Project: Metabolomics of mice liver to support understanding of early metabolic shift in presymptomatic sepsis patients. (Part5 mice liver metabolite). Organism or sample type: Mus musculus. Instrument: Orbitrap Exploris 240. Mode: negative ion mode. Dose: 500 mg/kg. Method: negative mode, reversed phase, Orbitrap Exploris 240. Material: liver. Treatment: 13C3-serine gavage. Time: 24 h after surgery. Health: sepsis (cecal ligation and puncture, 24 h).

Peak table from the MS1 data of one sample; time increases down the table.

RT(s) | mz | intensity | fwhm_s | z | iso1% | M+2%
420 | 127.076 | 1.4e5 | 3 | - | - | -
420 | 318.192 | 1.1e5 | 3 | - | - | -
420 | 378.217 | 9.1e4 | 3 | - | - | -
420 | 199.043 | 8.6e4 | 3 | - | - | -
420 | 752.335 | 7.8e4 | 3 | 2 | 78 | -
420 | 196.025 | 7.7e4 | 3 | - | - | -
420 | 334.177 | 6.9e4 | 3 | - | - | -
420 | 443.288 | 5.4e4 | 4 | - | - | -
420 | 405.235 | 5.0e4 | 5 | - | - | -
421 | 415.235 | 9.2e4 | 2 | - | - | -
421 | 429.272 | 8.5e4 | 2 | - | - | -
421 | 103.040 | 7.4e4 | 3 | - | - | -
421 | 163.040 | 6.1e4 | 2 | - | - | -
421 | 543.316 | 5.9e4 | 3 | - | - | -
421 | 350.151 | 5.0e4 | 3 | - | - | -
421 | 189.077 | 4.1e4 | 3 | - | - | -
422 | 180.989 | 1.4e5 | 4 | - | - | -
422 | 137.024 | 6.9e4 | 3 | - | - | -
422 | 142.914 | 5.1e4 | 25 | - | - | -
422 | 468.283 | 4.5e4 | 3 | - | - | -
422 | 559.292 | 9.4e4 | 3 | - | - | -
422 | 229.108 | 6.4e4 | 3 | - | - | -
422 | 102.933 | 4.9e4 | 5 | - | - | -
423 | 241.054 | 5.3e4 | 3 | - | - | -
424 | 557.331 | 2.0e5 | 3 | 1 | 29 | -
424 | 798.419 | 1.4e5 | 3 | 1 | 55 | -
424 | 624.323 | 9.9e4 | 3 | - | - | -
424 | 334.036 | 6.1e4 | 3 | - | - | -
424 | 157.087 | 6.1e4 | 4 | - | - | -
424 | 556.336 | 4.3e4 | 3 | - | - | -
424 | 225.008 | 3.9e4 | 3 | - | - | -
424 | 440.219 | 3.6e4 | 3 | - | - | -
424 | 563.234 | 1.5e5 | 3 | - | - | -
424 | 485.217 | 8.5e4 | 3 | - | - | -
424 | 487.306 | 8.5e4 | 3 | - | - | -
424 | 449.241 | 7.8e4 | 3 | - | - | -
424 | 234.924 | 7.1e4 | 18 | - | - | -
424 | 458.212 | 6.9e4 | 3 | - | - | -
424 | 512.237 | 6.4e4 | 3 | - | - | -
424 | 344.219 | 6.1e4 | 3 | - | - | -
424 | 831.425 | 3.8e4 | 3 | - | - | -
425 | 410.189 | 1.3e5 | 5 | 1 | 21 | 40
425 | 437.208 | 1.3e5 | 3 | - | - | -
425 | 490.268 | 9.9e4 | 3 | - | - | -
425 | 364.188 | 9.4e4 | 3 | - | - | -
425 | 182.989 | 7.8e4 | 9 | - | - | -
425 | 514.325 | 7.4e4 | 3 | - | - | -
425 | 392.183 | 7.1e4 | 3 | - | - | -
425 | 285.080 | 6.6e4 | 3 | - | - | -
425 | 497.335 | 5.7e4 | 3 | - | - | -
425 | 433.195 | 5.2e4 | 3 | - | - | -
425 | 217.108 | 5.0e4 | 3 | - | - | -
425 | 565.322 | 4.4e4 | 4 | - | - | -
425 | 463.220 | 4.3e4 | 3 | - | - | -
425 | 506.245 | 3.9e4 | 3 | - | - | -
426 | 645.212 | 2.0e5 | 3 | 1 | 28 | -
426 | 723.228 | 1.9e5 | 3 | 1 | 32 | -
426 | 672.231 | 1.5e5 | 3 | 1 | 36 | -
426 | 510.258 | 1.1e5 | 4 | - | - | -
426 | 493.267 | 1.0e5 | 4 | 1 | 25 | -
426 | 655.241 | 9.4e4 | 2 | - | - | -
426 | 255.087 | 8.6e4 | 3 | - | - | -
426 | 441.308 | 6.6e4 | 3 | - | - | -
426 | 668.218 | 6.4e4 | 3 | - | - | -
426 | 348.193 | 3.7e4 | 2 | - | - | -
426 | 825.419 | 2.4e5 | 3 | 2 | 79 | -
426 | 561.255 | 2.4e5 | 4 | 1 | 26 | -
426 | 230.986 | 1.3e5 | 3 | - | - | -
426 | 483.238 | 1.3e5 | 4 | 1 | 30 | 32
426 | 101.934 | 1.2e5 | 19 | - | - | -
426 | 447.261 | 6.7e4 | 4 | - | - | -
426 | 294.982 | 5.4e4 | 3 | - | - | -
426 | 102.934 | 4.9e4 | 7 | - | - | -
426 | 147.947 | 4.2e4 | 17 | - | - | -
426 | 257.103 | 4.0e4 | 5 | - | - | -
427 | 585.258 | 1.8e5 | 3 | - | - | -
427 | 507.242 | 6.3e4 | 3 | - | - | -
427 | 488.252 | 5.1e4 | 6 | - | - | -
427 | 534.261 | 4.8e4 | 3 | - | - | -
428 | 754.401 | 1.0e5 | 4 | - | - | -
428 | 751.396 | 5.4e4 | 3 | - | - | -
428 | 200.129 | 4.2e4 | 3 | - | - | -
428 | 408.196 | 4.1e4 | 3 | - | - | -
428 | 962.010 | 4.0e4 | 3 | - | - | -
428 | 451.165 | 8.5e4 | 3 | - | - | -
428 | 541.285 | 6.8e4 | 3 | - | - | -
428 | 303.138 | 6.0e4 | 3 | - | - | -
428 | 101.981 | 5.0e4 | 58 | - | - | -
429 | 159.916 | 8.9e4 | 81 | - | - | -
429 | 443.288 | 8.1e4 | 3 | - | - | -
429 | 253.145 | 5.1e4 | 3 | - | - | -
430 | 372.214 | 1.2e5 | 3 | - | - | -
430 | 486.207 | 6.2e4 | 2 | - | - | -
430 | 552.320 | 5.7e4 | 2 | - | - | -
430 | 213.015 | 4.4e4 | 5 | - | - | -
430 | 498.330 | 1.0e5 | 3 | - | - | -
430 | 626.339 | 7.6e4 | 2 | - | - | -
430 | 591.316 | 5.8e4 | 3 | - | - | -
431 | 552.214 | 2.0e5 | 3 | 1 | 26 | -
431 | 666.207 | 1.7e5 | 3 | 1 | 30 | -
431 | 485.223 | 1.5e5 | 3 | - | - | -
431 | 615.209 | 1.4e5 | 3 | - | - | -
431 | 588.191 | 1.3e5 | 3 | - | - | -
431 | 415.238 | 1.3e5 | 3 | - | - | -
431 | 407.206 | 9.0e4 | 4 | - | - | -
431 | 490.217 | 7.9e4 | 3 | - | - | -
431 | 598.220 | 7.0e4 | 3 | - | - | -
431 | 492.231 | 5.2e4 | 3 | - | - | -
431 | 611.198 | 4.3e4 | 3 | - | - | -
431 | 219.066 | 4.1e4 | 3 | - | - | -
431 | 832.426 | 4.0e4 | 3 | - | - | -
431 | 447.094 | 3.5e4 | 3 | - | - | -
432 | 398.191 | 7.7e4 | 3 | - | - | -
432 | 195.103 | 7.2e4 | 3 | - | - | -
432 | 151.113 | 6.5e4 | 3 | - | - | -
432 | 347.194 | 4.1e4 | 2 | - | - | -
434 | 173.082 | 1.0e5 | 4 | - | - | -
434 | 375.166 | 3.8e4 | 5 | - | - | -
434 | 406.198 | 1.3e5 | 3 | - | - | -
434 | 167.108 | 7.2e4 | 4 | - | - | -
434 | 575.270 | 4.4e4 | 3 | - | - | -
434 | 271.119 | 3.5e4 | 7 | - | - | -
435 | 183.005 | 1.7e5 | 3 | - | - | -
435 | 185.082 | 1.6e5 | 4 | - | - | -
435 | 684.396 | 1.2e5 | 3 | - | - | -
435 | 230.986 | 4.3e4 | 5 | - | - | -
436 | 249.032 | 1.2e5 | 3 | - | - | -
436 | 674.365 | 9.3e4 | 3 | - | - | -
436 | 752.381 | 7.2e4 | 3 | - | - | -
436 | 243.124 | 5.3e4 | 7 | - | - | -
436 | 102.934 | 5.1e4 | 7 | - | - | -
436 | 390.240 | 2.0e5 | 4 | 1 | 32 | -
436 | 299.935 | 1.4e5 | 3 | - | - | -
436 | 356.219 | 9.5e4 | 3 | - | - | -
436 | 504.233 | 5.9e4 | 3 | - | - | -
436 | 301.931 | 4.8e4 | 3 | - | - | -
437 | 299.096 | 5.5e4 | 4 | - | - | -
437 | 199.097 | 3.8e4 | 5 | - | - | -
438 | 339.956 | 2.4e5 | 3 | 1 | 17 | -
438 | 241.039 | 2.0e5 | 3 | - | - | -
438 | 125.097 | 1.2e5 | 3 | - | - | -
438 | 332.020 | 9.0e4 | 3 | - | - | -
438 | 209.079 | 8.3e4 | 3 | - | - | -
438 | 224.027 | 7.7e4 | 3 | - | - | -
438 | 329.927 | 7.4e4 | 3 | - | - | -
438 | 287.023 | 6.9e4 | 3 | - | - | -
438 | 225.025 | 6.6e4 | 3 | - | - | -
438 | 270.020 | 5.0e4 | 3 | - | - | -
438 | 276.994 | 5.0e4 | 3 | - | - | -
438 | 328.026 | 4.7e4 | 3 | - | - | -
438 | 355.010 | 3.7e4 | 3 | - | - | -
438 | 429.251 | 3.7e4 | 7 | - | - | -
438 | 155.071 | 5.4e4 | 3 | - | - | -
439 | 510.330 | 1.8e5 | 3 | 1 | 27 | -
439 | 424.224 | 5.3e4 | 3 | - | - | -
439 | 348.051 | 1.2e5 | 3 | - | - | -
439 | 255.070 | 7.2e4 | 3 | - | - | -
439 | 338.023 | 5.9e4 | 3 | - | - | -
439 | 362.031 | 4.2e4 | 3 | - | - | -
440 | 271.166 | 7.8e4 | 3 | - | - | -
440 | 525.272 | 4.9e4 | 3 | - | - | -
440 | 102.934 | 4.5e4 | 3 | - | - | -
440 | 275.150 | 4.3e4 | 4 | - | - | -
440 | 402.261 | 3.8e4 | 3 | - | - | -
441 | 734.411 | 9.3e4 | 2 | 1 | 38 | -
441 | 145.087 | 7.9e4 | 3 | - | - | -
441 | 717.394 | 5.2e4 | 3 | - | - | -
442 | 303.145 | 8.3e4 | 3 | - | - | -
442 | 824.931 | 5.5e4 | 3 | 2 | 114 | -
442 | 231.124 | 2.1e5 | 3 | - | - | -
442 | 258.171 | 3.6e4 | 3 | - | - | -
443 | 579.175 | 6.4e4 | 3 | - | - | -
443 | 673.358 | 5.6e4 | 3 | - | - | -
443 | 389.182 | 3.5e4 | 5 | - | - | -
443 | 465.182 | 1.2e5 | 3 | - | - | -
443 | 255.062 | 8.7e4 | 2 | - | - | -
443 | 371.255 | 8.5e4 | 3 | - | - | -
443 | 357.197 | 6.6e4 | 3 | - | - | -
443 | 511.187 | 5.1e4 | 5 | - | - | -
443 | 501.158 | 4.7e4 | 3 | - | - | -
443 | 528.177 | 4.6e4 | 3 | - | - | -
443 | 205.035 | 3.5e4 | 47 | - | - | -
444 | 241.039 | 1.4e5 | 3 | - | - | -
444 | 385.961 | 7.4e4 | 3 | - | - | -
444 | 224.027 | 6.5e4 | 4 | - | - | -
444 | 241.073 | 5.8e4 | 3 | - | - | -
444 | 225.025 | 5.1e4 | 5 | - | - | -
445 | 185.082 | 1.4e5 | 3 | - | - | -
445 | 661.407 | 1.1e5 | 3 | - | - | -
445 | 739.424 | 9.1e4 | 3 | - | - | -
445 | 434.233 | 5.7e4 | 3 | - | - | -
445 | 388.228 | 4.4e4 | 3 | - | - | -
445 | 684.413 | 4.3e4 | 3 | - | - | -
445 | 271.119 | 4.0e4 | 5 | - | - | -
445 | 502.221 | 3.7e4 | 3 | - | - | -
446 | 599.274 | 2.3e5 | 3 | 1 | 38 | -
446 | 485.281 | 2.1e5 | 3 | 1 | 26 | -
446 | 521.258 | 1.8e5 | 3 | 1 | 20 | -
446 | 548.277 | 1.5e5 | 3 | - | - | -
446 | 273.135 | 4.5e4 | 6 | - | - | -
446 | 554.393 | 1.1e5 | 3 | - | - | -
446 | 210.077 | 8.7e4 | 3 | - | - | -
446 | 213.113 | 4.0e4 | 5 | - | - | -
447 | 243.172 | 6.1e4 | 3 | - | - | -
447 | 251.129 | 5.2e4 | 3 | - | - | -
448 | 299.027 | 2.3e5 | 3 | - | - | -
448 | 313.112 | 3.7e4 | 4 | - | - | -
448 | 416.277 | 1.8e5 | 3 | - | - | -
448 | 370.271 | 9.6e4 | 3 | - | - | -
448 | 403.197 | 4.8e4 | 4 | - | - | -
448 | 300.026 | 4.2e4 | 3 | - | - | -
448 | 152.035 | 3.7e4 | 3 | - | - | -
449 | 271.166 | 4.9e4 | 2 | - | - | -
450 | 165.979 | 2.0e5 | 3 | - | - | -
450 | 159.103 | 5.4e4 | 3 | - | - | -
452 | 185.118 | 9.8e4 | 3 | - | - | -
452 | 269.085 | 6.7e4 | 3 | - | - | -
453 | 188.951 | 7.2e4 | 4 | - | - | -
453 | 294.065 | 6.4e4 | 3 | - | - | -
455 | 417.213 | 9.7e4 | 3 | - | - | -
456 | 250.976 | 2.4e5 | 3 | - | - | -
456 | 134.988 | 1.6e5 | 3 | - | - | -
456 | 345.155 | 1.1e5 | 3 | - | - | -
456 | 152.035 | 7.2e4 | 3 | - | - | -
456 | 287.150 | 6.9e4 | 3 | - | - | -
456 | 171.947 | 4.9e4 | 3 | - | - | -
456 | 84.991 | 4.6e4 | 118 | - | - | -
457 | 102.934 | 6.3e4 | 21 | - | - | -
457 | 159.103 | 4.4e4 | 3 | - | - | -
458 | 241.145 | 3.8e4 | 10 | - | - | -
459 | 221.082 | 1.0e5 | 3 | - | - | -
459 | 384.861 | 8.1e4 | 58 | - | - | -
460 | 239.129 | 4.5e4 | 4 | - | - | -
460 | 462.878 | 1.0e5 | 68 | - | - | -
460 | 325.166 | 4.2e4 | 3 | - | - | -
461 | 431.229 | 2.4e5 | 4 | 1 | 28 | -
461 | 413.191 | 5.6e4 | 3 | - | - | -
461 | 442.167 | 5.4e4 | 9 | - | - | -
462 | 147.947 | 5.2e4 | 43 | - | - | -
462 | 198.932 | 4.8e4 | 74 | - | - | -
462 | 102.932 | 4.5e4 | 5 | - | - | -
462 | 329.086 | 1.4e5 | 3 | - | - | -
462 | 415.234 | 7.1e4 | 3 | - | - | -
462 | 426.829 | 3.9e4 | 24 | - | - | -
463 | 556.720 | 4.7e4 | 5 | - | - | -
463 | 293.177 | 3.6e4 | 14 | - | - | -
464 | 387.099 | 2.3e5 | 3 | - | - | -
464 | 199.134 | 2.1e5 | 3 | - | - | -
464 | 173.118 | 1.0e5 | 3 | - | - | -
464 | 433.104 | 6.2e4 | 3 | - | - | -
464 | 342.101 | 5.7e4 | 3 | - | - | -
464 | 464.803 | 4.0e4 | 42 | - | - | -
464 | 281.027 | 1.7e5 | 3 | - | - | -
464 | 298.047 | 1.5e5 | 3 | - | - | -
464 | 249.113 | 1.1e5 | 4 | - | - | -
464 | 223.028 | 8.9e4 | 4 | - | - | -
464 | 299.044 | 8.8e4 | 3 | - | - | -
464 | 315.058 | 8.2e4 | 3 | - | - | -
464 | 405.943 | 8.2e4 | 3 | - | - | -
464 | 133.907 | 6.1e4 | 9 | - | - | -
464 | 301.166 | 4.4e4 | 7 | - | - | -
465 | 440.041 | 4.7e4 | 3 | - | - | -
465 | 227.129 | 4.4e4 | 4 | - | - | -
466 | 416.208 | 8.9e4 | 3 | - | - | -
466 | 272.187 | 5.8e4 | 3 | - | - | -
466 | 223.901 | 5.6e4 | 12 | - | - | -
467 | 253.145 | 1.2e5 | 3 | - | - | -
467 | 327.164 | 5.4e4 | 5 | - | - | -
468 | 459.980 | 1.6e5 | 3 | - | - | -
468 | 744.784 | 3.7e4 | 12 | - | - | -
468 | 133.906 | 6.5e4 | 3 | - | - | -
469 | 610.810 | 4.7e4 | 65 | - | - | -
469 | 186.934 | 3.6e4 | 39 | - | - | -
470 | 371.958 | 1.1e5 | 3 | - | - | -
470 | 370.003 | 1.0e5 | 3 | - | - | -
470 | 101.981 | 6.0e4 | 36 | - | - | -
470 | 451.970 | 1.4e5 | 3 | - | - | -
470 | 363.924 | 7.8e4 | 3 | - | - | -
471 | 200.859 | 4.3e4 | 8 | - | - | -
471 | 355.158 | 4.0e4 | 7 | - | - | -
472 | 229.145 | 1.1e5 | 3 | - | - | -
472 | 223.901 | 9.0e4 | 13 | - | - | -
472 | 134.895 | 7.8e4 | 6 | - | - | -
472 | 315.229 | 6.6e4 | 3 | - | - | -
472 | 305.860 | 4.5e4 | 17 | - | - | -
472 | 410.812 | 4.5e4 | 8 | - | - | -
472 | 86.947 | 4.1e4 | 15 | - | - | -
472 | 511.818 | 3.5e4 | 8 | - | - | -
472 | 117.000 | 3.8e4 | 7 | - | - | -
472 | 202.929 | 3.6e4 | 8 | - | - | -
472 | 496.790 | 3.6e4 | 7 | - | - | -
473 | 175.962 | 4.0e4 | 16 | - | - | -
473 | 330.899 | 3.6e4 | 32 | - | - | -
473 | 327.831 | 3.5e4 | 27 | - | - | -
474 | 620.764 | 1.0e5 | 77 | - | - | -
474 | 102.934 | 7.4e4 | 13 | - | - | -
474 | 102.957 | 3.5e4 | 44 | - | - | -
474 | 315.181 | 1.0e5 | 3 | - | - | -
474 | 297.925 | 4.5e4 | 32 | - | - | -
474 | 325.907 | 4.0e4 | 39 | - | - | -
474 | 403.849 | 3.9e4 | 28 | - | - | -
475 | 488.238 | 1.6e5 | 3 | - | - | -
475 | 219.951 | 8.0e4 | 19 | - | - | -
475 | 355.849 | 3.5e4 | 11 | - | - | -
476 | 396.891 | 9.2e4 | 80 | - | - | -
476 | 183.856 | 6.0e4 | 19 | - | - | -
476 | 341.179 | 4.6e4 | 4 | - | - | -
476 | 260.917 | 4.4e4 | 66 | - | - | -
476 | 397.138 | 3.5e4 | 11 | - | - | -
476 | 452.923 | 5.2e4 | 60 | - | - | -
476 | 616.769 | 3.8e4 | 7 | - | - | -
476 | 343.893 | 3.6e4 | 22 | - | - | -
477 | 316.948 | 1.1e5 | 82 | - | - | -
477 | 339.807 | 4.6e4 | 55 | - | - | -
477 | 312.172 | 3.5e4 | 26 | - | - | -
477 | 530.867 | 7.3e4 | 49 | - | - | -
477 | 384.935 | 6.0e4 | 55 | - | - | -
477 | 754.740 | 5.1e4 | 47 | - | - | -
477 | 508.874 | 5.0e4 | 7 | - | - | -
477 | 464.879 | 4.4e4 | 21 | - | - | -
477 | 386.859 | 3.9e4 | 28 | - | - | -
477 | 520.910 | 3.9e4 | 25 | - | - | -
478 | 540.822 | 2.2e5 | 78 | 1 | 15 | -
478 | 239.067 | 1.3e5 | 4 | - | - | -
478 | 304.908 | 1.1e5 | 249 | - | - | -
478 | 407.169 | 1.1e5 | 3 | - | - | -
478 | 223.134 | 1.0e5 | 3 | - | - | -
478 | 451.076 | 4.3e4 | 3 | - | - | -
478 | 669.749 | 4.2e4 | 7 | - | - | -
478 | 309.173 | 4.0e4 | 17 | - | - | -
478 | 441.047 | 3.5e4 | 3 | - | - | -
479 | 438.099 | 1.9e5 | 3 | - | - | -
479 | 418.041 | 1.2e5 | 3 | - | - | -
479 | 686.752 | 8.8e4 | 70 | - | - | -
479 | 102.933 | 7.9e4 | 6 | - | - | -
479 | 180.067 | 7.6e4 | 3 | - | - | -
479 | 271.893 | 6.4e4 | 10 | - | - | -
479 | 316.875 | 7.7e4 | 76 | - | - | -
479 | 362.941 | 5.6e4 | 31 | - | - | -
479 | 571.321 | 4.5e4 | 3 | - | - | -
479 | 203.074 | 4.0e4 | 11 | - | - | -
480 | 435.206 | 1.2e5 | 3 | - | - | -
480 | 471.837 | 6.8e4 | 56 | - | - | -
481 | 175.962 | 5.7e4 | 20 | - | - | -
481 | 398.887 | 4.0e4 | 26 | - | - | -
481 | 263.866 | 3.8e4 | 29 | - | - | -
481 | 412.192 | 9.9e4 | 16 | - | - | -
481 | 195.139 | 7.3e4 | 3 | - | - | -
481 | 385.163 | 4.9e4 | 8 | - | - | -
481 | 524.775 | 4.0e4 | 41 | - | - | -
481 | 494.816 | 3.6e4 | 3 | - | - | -
481 | 654.805 | 3.5e4 | 16 | - | - | -
482 | 473.996 | 1.4e5 | 7 | 1 | 27 | -
482 | 437.222 | 5.0e4 | 5 | - | - | -
482 | 294.869 | 4.7e4 | 71 | - | - | -
482 | 463.890 | 3.6e4 | 7 | - | - | -
482 | 404.954 | 3.6e4 | 8 | - | - | -
483 | 102.934 | 6.7e4 | 5 | - | - | -
483 | 476.831 | 6.1e4 | 47 | - | - | -
483 | 622.761 | 5.9e4 | 55 | - | - | -
483 | 463.967 | 5.7e4 | 5 | - | - | -
483 | 402.867 | 3.9e4 | 30 | - | - | -
483 | 429.988 | 2.2e5 | 3 | - | - | -
483 | 243.160 | 1.7e5 | 3 | - | - | -
483 | 419.959 | 1.6e5 | 3 | - | - | -
483 | 194.082 | 8.2e4 | 3 | - | - | -
483 | 676.797 | 8.0e4 | 69 | - | - | -
483 | 206.855 | 5.8e4 | 47 | - | - | -
483 | 401.993 | 5.6e4 | 3 | - | - | -
483 | 160.976 | 3.8e4 | 35 | - | - | -
484 | 172.894 | 5.0e4 | 50 | - | - | -
484 | 160.893 | 3.6e4 | 20 | - | - | -
484 | 539.825 | 3.6e4 | 28 | - | - | -
485 | 474.781 | 4.4e4 | 57 | - | - | -
485 | 117.000 | 3.4e4 | 14 | - | - | -
485 | 210.867 | 4.5e4 | 28 | - | - | -
485 | 172.909 | 3.9e4 | 12 | - | - | -
485 | 492.195 | 3.5e4 | 10 | - | - | -
486 | 601.323 | 1.2e5 | 3 | - | - | -
486 | 530.792 | 4.3e4 | 61 | - | - | -
486 | 487.993 | 4.2e4 | 3 | - | - | -
487 | 344.038 | 1.5e5 | 3 | - | - | -
487 | 334.010 | 1.5e5 | 3 | - | - | -
487 | 362.049 | 1.1e5 | 3 | - | - | -
487 | 382.012 | 9.8e4 | 3 | - | - | -
487 | 155.897 | 4.4e4 | 65 | - | - | -
487 | 227.165 | 1.4e5 | 3 | - | - | -
487 | 346.054 | 1.3e5 | 3 | - | - | -
487 | 336.026 | 9.3e4 | 3 | - | - | -
487 | 394.085 | 7.2e4 | 3 | - | - | -
487 | 404.114 | 5.0e4 | 3 | - | - | -
487 | 544.818 | 4.4e4 | 32 | - | - | -
487 | 349.903 | 4.2e4 | 53 | - | - | -
487 | 175.910 | 4.0e4 | 55 | - | - | -
487 | 318.872 | 3.7e4 | 19 | - | - | -
487 | 690.750 | 3.6e4 | 7 | - | - | -
488 | 250.884 | 4.9e4 | 61 | - | - | -
489 | 312.851 | 8.5e4 | 30 | - | - | -
489 | 102.934 | 8.0e4 | 7 | - | - | -
489 | 294.954 | 5.1e4 | 73 | - | - | -
